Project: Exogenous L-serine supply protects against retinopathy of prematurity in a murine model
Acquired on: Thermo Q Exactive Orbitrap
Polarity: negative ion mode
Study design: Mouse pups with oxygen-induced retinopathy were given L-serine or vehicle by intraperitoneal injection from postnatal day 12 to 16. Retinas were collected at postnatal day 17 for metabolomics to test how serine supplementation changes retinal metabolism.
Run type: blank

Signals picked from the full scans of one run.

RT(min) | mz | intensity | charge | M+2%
12.35 | 323.1675 | 7.7e3 | - | -
12.35 | 474.8300 | 6.0e3 | - | -
12.35 | 412.8267 | 5.3e3 | - | -
12.35 | 158.0710 | 5.3e3 | - | -
12.38 | 135.9437 | 2.4e4 | - | -
12.38 | 198.9819 | 2.3e4 | - | -
12.38 | 118.9502 | 1.1e4 | - | -
12.38 | 338.8863 | 6.6e3 | - | -
12.38 | 352.8601 | 6.6e3 | - | -
12.38 | 292.8681 | 6.4e3 | - | -
12.38 | 424.1636 | 6.3e3 | - | -
12.40 | 176.9497 | 1.4e4 | - | -
12.40 | 246.9669 | 1.2e4 | - | -
12.40 | 313.1743 | 6.8e3 | - | -
12.40 | 283.8003 | 6.3e3 | - | -
12.42 | 168.9893 | 1.8e4 | - | -
12.42 | 416.8273 | 1.3e4 | - | -
12.42 | 93.0082 | 1.2e4 | - | -
12.42 | 78.9711 | 1.1e4 | - | -
12.42 | 353.2145 | 6.3e3 | - | -
12.42 | 159.0298 | 6.3e3 | - | -
12.42 | 132.0383 | 5.1e3 | - | -
12.45 | 315.8784 | 2.6e4 | - | -
12.45 | 158.9239 | 2.4e4 | - | -
12.45 | 437.1756 | 2.3e4 | 1 | -
12.45 | 237.9011 | 1.6e4 | - | -
12.45 | 316.8758 | 1.5e4 | - | -
12.45 | 496.7936 | 1.2e4 | - | -
12.45 | 395.1288 | 1.2e4 | - | -
12.45 | 434.8629 | 1.1e4 | - | -
12.45 | 256.9164 | 1.0e4 | - | -
12.45 | 515.1527 | 8.9e3 | - | -
12.45 | 474.8117 | 8.6e3 | - | -
12.45 | 434.8122 | 7.2e3 | - | -
12.45 | 330.8785 | 7.0e3 | - | -
12.45 | 436.8014 | 7.0e3 | - | -
12.45 | 456.8450 | 6.6e3 | - | -
12.45 | 534.8038 | 6.5e3 | - | -
12.45 | 196.9494 | 6.4e3 | - | -
12.45 | 78.3833 | 6.3e3 | - | -
12.45 | 352.8888 | 5.9e3 | - | -
12.45 | 238.9058 | 5.8e3 | - | -
12.47 | 178.8829 | 1.4e4 | - | -
12.47 | 238.9093 | 8.1e3 | - | -
12.47 | 297.8680 | 7.7e3 | - | -
12.47 | 303.0823 | 6.2e3 | - | -
12.47 | 220.1457 | 5.8e3 | - | -
12.47 | 376.8347 | 5.5e3 | - | -
12.49 | 255.9117 | 2.6e4 | - | -
12.49 | 256.9091 | 1.8e4 | - | -
12.49 | 338.9153 | 7.7e3 | - | -
12.51 | 409.1444 | 3.1e4 | - | -
12.51 | 423.1600 | 2.9e4 | - | -
12.51 | 156.9349 | 2.8e4 | - | -
12.51 | 454.8376 | 2.1e4 | - | -
12.51 | 336.8864 | 2.0e4 | - | -
12.51 | 78.9451 | 1.5e4 | - | -
12.51 | 476.8191 | 1.1e4 | - | -
12.51 | 414.8447 | 1.1e4 | - | -
12.51 | 332.8895 | 9.3e3 | - | -
12.51 | 436.8269 | 8.9e3 | - | -
12.51 | 174.9037 | 7.6e3 | - | -
12.51 | 335.8781 | 7.4e3 | - | -
12.51 | 375.8453 | 7.2e3 | - | -
12.51 | 192.9101 | 7.0e3 | - | -
12.51 | 330.8693 | 6.9e3 | - | -
12.51 | 314.0177 | 6.6e3 | - | -
12.51 | 185.9009 | 6.6e3 | - | -
12.51 | 310.8698 | 6.1e3 | - | -
12.51 | 316.8830 | 6.1e3 | - | -
12.51 | 512.8217 | 5.7e3 | - | -
12.51 | 574.7963 | 5.5e3 | - | -
12.54 | 392.8564 | 1.5e4 | - | -
12.54 | 278.9487 | 1.4e4 | - | -
12.54 | 501.1368 | 1.1e4 | - | -
12.54 | 454.8121 | 8.3e3 | - | -
12.54 | 118.9169 | 8.2e3 | - | -
12.54 | 95.9748 | 6.2e3 | - | -
12.54 | 372.8343 | 5.8e3 | - | -
12.54 | 136.9900 | 5.2e3 | - | -
12.56 | 149.0077 | 1.3e4 | - | -
12.56 | 412.8810 | 1.2e4 | - | -
12.56 | 137.9391 | 9.6e3 | - | -
12.56 | 197.8937 | 7.8e3 | - | -
12.56 | 254.8742 | 7.7e3 | - | -
12.56 | 200.0565 | 5.7e3 | - | -
12.56 | 140.0450 | 5.4e3 | - | -
12.58 | 189.0769 | 2.6e4 | - | -
12.58 | 175.0612 | 2.5e4 | - | -
12.58 | 108.0190 | 2.4e4 | - | -
12.58 | 177.0767 | 2.1e4 | - | -
12.58 | 121.0393 | 1.9e4 | - | -
12.58 | 187.0612 | 1.6e4 | - | -
12.58 | 158.0457 | 1.5e4 | - | -
12.58 | 146.0346 | 1.3e4 | - | -
12.58 | 106.0199 | 1.3e4 | - | -
12.58 | 161.0456 | 1.1e4 | - | -
12.58 | 117.0191 | 1.0e4 | - | -
12.58 | 160.0614 | 9.7e3 | - | -
12.58 | 203.0924 | 8.9e3 | - | -
